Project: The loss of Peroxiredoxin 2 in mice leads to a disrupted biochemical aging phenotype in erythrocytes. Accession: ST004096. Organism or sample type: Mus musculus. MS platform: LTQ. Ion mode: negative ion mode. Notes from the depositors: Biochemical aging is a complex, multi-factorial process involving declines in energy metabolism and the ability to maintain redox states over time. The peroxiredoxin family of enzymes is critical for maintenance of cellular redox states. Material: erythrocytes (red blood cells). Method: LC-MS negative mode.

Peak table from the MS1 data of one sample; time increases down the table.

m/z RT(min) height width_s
510.2 5.24 3.5e3 2
370.4 5.24 3.3e3 2
527.3 5.24 2.5e3 3
717.5 5.24 2.3e3 6
581.5 5.24 1.9e3 5
734.1 5.24 1.6e3 10
262.1 5.25 1.1e4 2
474.3 5.25 1.0e4 2
586.3 5.25 8.7e3 2
488.4 5.25 7.7e3 2
454.5 5.25 6.4e3 4
453.3 5.25 6.4e3 3
843.3 5.25 6.3e3 5
289.2 5.25 6.1e3 3
473.3 5.25 5.7e3 3
433.5 5.25 4.1e3 2
808.2 5.25 3.9e3 8
485.3 5.25 3.3e3 2
748.6 5.25 3.0e3 3
308.4 5.25 2.9e3 5
176.1 5.25 2.1e3 15
352.7 5.25 1.9e3 2
451.4 5.25 1.8e3 3
555.4 5.25 1.4e3 3
809.9 5.25 1.3e3 3
444.1 5.26 9.9e3 3
412.3 5.26 9.2e3 3
416.9 5.26 8.6e3 3
766.4 5.26 6.6e3 9
415.2 5.26 6.3e3 6
487.6 5.26 4.9e3 3
362.2 5.26 4.4e3 2
908.0 5.26 4.3e3 2
505.1 5.26 3.9e3 2
429.3 5.26 3.4e3 3
476.4 5.26 3.4e3 8
507.5 5.26 2.7e3 5
784.2 5.26 2.7e3 2
374.3 5.26 2.2e3 4
438.2 5.26 2.1e3 6
397.2 5.26 1.2e4 2
329.3 5.26 1.1e4 6
848.1 5.26 7.9e3 2
869.7 5.26 6.0e3 2
432.6 5.26 5.4e3 3
408.3 5.26 4.8e3 1
401.2 5.26 4.3e3 11
825.4 5.26 3.9e3 2
840.0 5.26 3.3e3 3
716.5 5.26 3.3e3 9
443.3 5.26 3.1e3 9
391.3 5.26 2.8e3 2
830.4 5.26 2.4e3 2
469.5 5.26 2.0e3 3
763.1 5.27 1.4e4 16
418.9 5.27 1.2e4 3
366.3 5.27 1.1e4 4
805.0 5.27 9.0e3 7
410.4 5.27 7.9e3 5
307.3 5.27 6.1e3 4
228.3 5.27 5.0e3 6
197.1 5.27 4.0e3 3
536.6 5.27 2.0e3 3
196.1 5.27 1.8e3 13
238.4 5.28 1.4e4 3
526.2 5.28 8.3e3 4
874.3 5.28 5.6e3 3
206.4 5.28 4.6e3 3
268.2 5.28 4.4e3 5
818.2 5.29 1.2e4 7
237.3 5.29 1.1e4 3
131.2 5.29 1.0e4 2
467.5 5.29 8.7e3 3
286.4 5.29 8.6e3 2
545.3 5.29 8.1e3 3
162.2 5.29 8.0e3 3
500.9 5.29 6.3e3 3
127.2 5.29 6.3e3 3
208.3 5.29 5.4e3 3
492.0 5.29 4.3e3 3
154.2 5.29 4.0e3 5
462.5 5.29 3.8e3 4
533.3 5.29 3.5e3 4
304.3 5.29 3.4e3 4
797.1 5.29 3.4e3 3
483.5 5.29 2.6e3 4
421.2 5.29 2.5e3 4
495.1 5.29 1.4e4 4
386.4 5.29 1.3e4 4
275.9 5.29 1.3e4 2
249.3 5.29 1.2e4 4
305.1 5.29 1.2e4 5
356.3 5.29 1.2e4 3
198.1 5.29 1.2e4 2
280.2 5.29 1.1e4 3
561.2 5.29 1.1e4 3
441.4 5.29 1.1e4 5
361.3 5.29 1.1e4 3
398.2 5.29 1.1e4 2
876.3 5.29 1.0e4 2
294.3 5.29 1.0e4 3
292.3 5.29 1.0e4 4
744.4 5.29 1.0e4 3
211.3 5.29 9.8e3 2
146.2 5.29 9.5e3 2
656.4 5.29 8.9e3 3
252.3 5.29 8.1e3 3
306.1 5.29 7.2e3 2
230.1 5.29 6.8e3 1
234.0 5.29 6.6e3 2
485.7 5.29 6.4e3 2
840.5 5.29 5.7e3 4
497.5 5.29 5.2e3 2
120.2 5.29 4.7e3 8
622.7 5.29 3.8e3 3
887.0 5.30 1.1e4 3
379.0 5.30 1.1e4 3
546.8 5.30 1.0e4 2
328.3 5.30 7.9e3 2
767.5 5.30 7.2e3 2
169.1 5.30 7.1e3 2
288.9 5.30 6.8e3 3
203.1 5.30 6.3e3 3
242.2 5.30 5.7e3 4
733.1 5.30 5.3e3 6
557.1 5.30 4.6e3 4
126.2 5.30 4.1e3 7
890.6 5.30 3.9e3 2
530.4 5.30 3.3e3 6
244.3 5.30 3.2e3 6
892.3 5.30 2.7e3 3
846.2 5.31 1.3e4 11
547.7 5.31 1.1e4 2
884.1 5.31 1.0e4 4
794.2 5.31 8.4e3 3
282.3 5.31 8.1e3 5
460.4 5.31 5.9e3 2
400.3 5.31 5.7e3 3
588.6 5.31 5.0e3 3
355.4 5.31 4.1e3 5
534.8 5.31 4.0e3 4
594.3 5.31 3.7e3 3
793.4 5.31 3.6e3 4
577.4 5.31 2.6e3 4
722.6 5.31 1.6e3 4
399.2 5.31 1.2e4 3
383.0 5.31 1.2e4 2
804.5 5.31 8.4e3 2
805.3 5.31 7.7e3 2
487.9 5.31 7.6e3 4
193.2 5.31 4.7e3 5
843.0 5.31 3.8e3 3
378.1 5.31 2.9e3 5
233.2 5.32 1.1e4 2
489.4 5.32 8.6e3 5
881.1 5.32 7.3e3 11
764.2 5.32 7.2e3 15
475.3 5.32 6.6e3 4
808.7 5.32 6.5e3 2
389.0 5.32 5.2e3 4
836.4 5.33 1.2e4 4
444.5 5.33 1.0e4 3
309.4 5.33 9.8e3 2
502.0 5.33 8.9e3 3
364.1 5.33 7.8e3 2
275.2 5.33 7.2e3 2
204.1 5.33 3.0e3 5
758.4 5.33 5.6e3 9
830.3 5.33 4.5e3 3
168.3 5.34 1.3e4 2
842.1 5.34 1.3e4 3
421.3 5.34 1.0e4 3
766.2 5.34 8.1e3 2
144.1 5.34 7.5e3 4
368.7 5.34 7.3e3 3
501.3 5.34 6.2e3 5
268.6 5.34 5.8e3 6
598.2 5.34 5.7e3 4
498.7 5.34 5.7e3 3
839.9 5.34 5.4e3 4
533.8 5.34 5.1e3 5
245.3 5.34 5.0e3 4
583.9 5.34 4.5e3 2
773.7 5.34 4.5e3 2
540.4 5.34 4.4e3 5
543.1 5.34 3.5e3 3
247.2 5.34 2.5e3 3
117.2 5.35 1.3e4 2
377.4 5.35 1.3e4 3
494.1 5.35 1.2e4 2
586.1 5.35 1.2e4 1
432.2 5.35 1.2e4 2
525.8 5.35 1.2e4 3
209.0 5.35 1.0e4 2
700.5 5.35 1.0e4 3
571.2 5.35 9.8e3 3
889.7 5.35 8.9e3 3
423.2 5.35 8.8e3 4
265.2 5.35 8.2e3 2
322.5 5.35 8.2e3 7
682.3 5.35 8.1e3 3
537.6 5.35 8.1e3 5
784.6 5.35 7.6e3 2
360.5 5.35 7.5e3 3
341.6 5.35 6.7e3 3
863.0 5.35 6.6e3 4
593.6 5.35 6.5e3 2
690.4 5.35 6.5e3 3
420.0 5.35 6.1e3 3
536.6 5.35 6.0e3 4
453.8 5.35 5.6e3 5
290.2 5.35 5.5e3 6
495.5 5.35 5.1e3 5
541.0 5.35 4.3e3 4
554.1 5.35 4.3e3 2
529.1 5.35 3.4e3 4
438.1 5.35 2.8e3 2
470.1 5.35 1.2e4 2
531.5 5.35 1.0e4 2
323.2 5.35 9.3e3 2
374.6 5.35 9.2e3 6
337.1 5.35 8.5e3 3
504.4 5.35 8.4e3 3
487.5 5.35 8.1e3 4
701.6 5.35 7.5e3 3
174.2 5.35 7.2e3 9
493.1 5.35 7.1e3 3
603.1 5.35 7.0e3 4
527.3 5.35 6.0e3 5
349.2 5.35 5.9e3 4
170.4 5.35 5.8e3 4
710.2 5.35 5.7e3 3
796.5 5.35 5.2e3 3
752.4 5.35 5.2e3 2
571.6 5.35 4.6e3 3
894.3 5.35 4.4e3 5
585.4 5.35 4.2e3 2
519.3 5.35 4.2e3 2
148.2 5.35 3.5e3 5
160.1 5.35 3.4e3 5
904.5 5.35 3.2e3 4
901.5 5.35 2.6e3 4
427.3 5.36 1.2e4 3
217.2 5.36 1.1e4 2
463.3 5.36 9.3e3 4
600.2 5.36 7.9e3 2
380.1 5.36 7.3e3 3
432.9 5.36 6.8e3 3
393.3 5.36 6.6e3 4
896.5 5.36 6.5e3 2
584.8 5.36 6.4e3 2
516.3 5.36 6.2e3 3
375.3 5.36 6.0e3 3
280.3 5.36 5.4e3 4
350.3 5.36 5.4e3 3
222.3 5.36 5.4e3 4
660.2 5.36 5.3e3 2
287.3 5.36 5.3e3 3
783.5 5.36 4.6e3 6
726.5 5.36 4.5e3 4
100.2 5.36 4.5e3 2
908.4 5.36 4.0e3 4
176.2 5.36 4.0e3 5
803.2 5.36 3.6e3 3
556.0 5.36 3.5e3 4
140.2 5.36 2.7e3 5
397.3 5.36 9.8e3 2
887.3 5.36 8.8e3 7
455.2 5.36 8.5e3 2
747.1 5.36 7.5e3 3
104.2 5.36 6.5e3 4
443.5 5.36 5.5e3 2
431.1 5.36 4.3e3 4
828.4 5.36 4.3e3 5
850.2 5.36 2.8e3 6
677.5 5.36 2.3e3 3
776.6 5.37 8.9e3 9
790.5 5.37 6.7e3 4
634.4 5.37 3.1e3 2
872.2 5.38 8.2e3 4
392.8 5.38 7.9e3 5
389.0 5.38 7.8e3 4
193.2 5.38 4.1e3 10
655.4 5.38 2.3e3 4
336.3 5.38 2.0e3 7
457.0 5.39 6.9e3 3
437.3 5.39 6.0e3 9
806.9 5.39 5.8e3 3
381.1 5.39 4.5e3 2
488.4 5.39 4.1e3 3
765.5 5.39 4.0e3 3
438.5 5.39 4.0e3 2
210.2 5.39 3.6e3 5
525.3 5.39 3.4e3 4
849.1 5.39 2.9e3 2
196.0 5.39 2.0e3 2
566.3 5.39 1.1e4 1
593.9 5.39 3.9e3 2
528.4 5.39 3.5e3 6
412.4 5.39 3.1e3 3
453.5 5.39 2.6e3 4
489.4 5.40 8.5e3 1
780.2 5.40 6.7e3 7
408.8 5.40 6.5e3 3
542.3 5.40 6.3e3 3
414.1 5.40 5.1e3 2
363.1 5.40 4.4e3 5
524.4 5.40 3.6e3 3
556.5 5.40 3.3e3 5
202.1 5.40 2.0e3 4
869.5 5.40 1.1e4 9
398.5 5.40 1.0e4 3
637.5 5.40 6.9e3 3
365.4 5.40 6.8e3 3
882.0 5.40 6.7e3 3
309.3 5.40 5.1e3 2
631.0 5.40 4.8e3 2
555.5 5.40 3.8e3 6
308.5 5.40 2.5e3 4
259.2 5.41 1.2e4 2
392.4 5.41 1.0e4 7
466.4 5.41 6.1e3 3
356.7 5.41 5.5e3 4
456.2 5.41 4.7e3 8
236.3 5.41 3.8e3 4
534.5 5.41 3.6e3 4
588.5 5.41 3.5e3 5
782.6 5.41 3.3e3 3
674.5 5.41 3.2e3 3
747.7 5.41 2.5e3 2
712.5 5.41 1.7e3 4
465.0 5.42 7.5e3 2
369.2 5.42 7.5e3 2
451.4 5.42 4.8e3 2
639.5 5.42 4.8e3 4
782.3 5.42 4.5e3 3
120.1 5.42 4.5e3 11
454.7 5.42 8.8e3 3
235.2 5.42 8.3e3 2
861.4 5.42 7.8e3 3
310.5 5.42 5.4e3 8
399.6 5.42 5.0e3 3
582.5 5.42 4.8e3 3
547.3 5.42 4.4e3 9
514.2 5.42 4.4e3 8
216.4 5.42 2.6e3 5
618.7 5.42 2.4e3 2
684.2 5.42 2.3e3 3
312.3 5.43 8.7e3 2
411.3 5.43 7.6e3 1
367.8 5.43 7.6e3 3
499.3 5.43 7.4e3 4
849.3 5.43 7.2e3 3
888.2 5.43 7.1e3 4
821.1 5.43 7.0e3 4
603.3 5.43 5.5e3 3
594.2 5.43 5.4e3 3
472.3 5.43 4.9e3 6
342.4 5.43 4.7e3 5
803.7 5.43 4.1e3 2
767.4 5.43 4.0e3 4
651.6 5.43 3.6e3 4
691.5 5.43 3.1e3 3
349.4 5.43 1.3e4 2
395.3 5.43 1.2e4 3
150.2 5.43 9.6e3 3
407.4 5.43 8.4e3 3
471.2 5.43 7.6e3 5
364.4 5.43 5.8e3 2
180.2 5.43 5.7e3 4
419.7 5.43 5.6e3 4
493.2 5.43 5.5e3 4
565.6 5.43 5.4e3 4
431.5 5.43 4.3e3 4
501.4 5.43 4.2e3 4
370.6 5.43 4.2e3 2
233.2 5.43 3.8e3 6
570.2 5.44 1.3e4 2
546.3 5.44 1.2e4 2
464.4 5.44 8.9e3 3
394.4 5.44 8.3e3 5
666.3 5.44 6.7e3 2
430.5 5.44 6.7e3 4
358.5 5.44 6.4e3 3
390.1 5.44 5.5e3 4
709.9 5.44 5.5e3 3
223.1 5.44 5.0e3 3
375.1 5.44 4.9e3 4
721.7 5.44 4.2e3 3
424.5 5.44 3.8e3 3
689.1 5.44 3.7e3 6
798.4 5.44 3.2e3 7
156.5 5.44 3.1e3 2
706.3 5.44 2.1e3 3
806.1 5.45 1.1e4 3
845.0 5.45 9.0e3 4
883.1 5.45 8.0e3 5
522.4 5.45 6.4e3 3
321.4 5.45 6.0e3 7
194.2 5.45 5.8e3 4
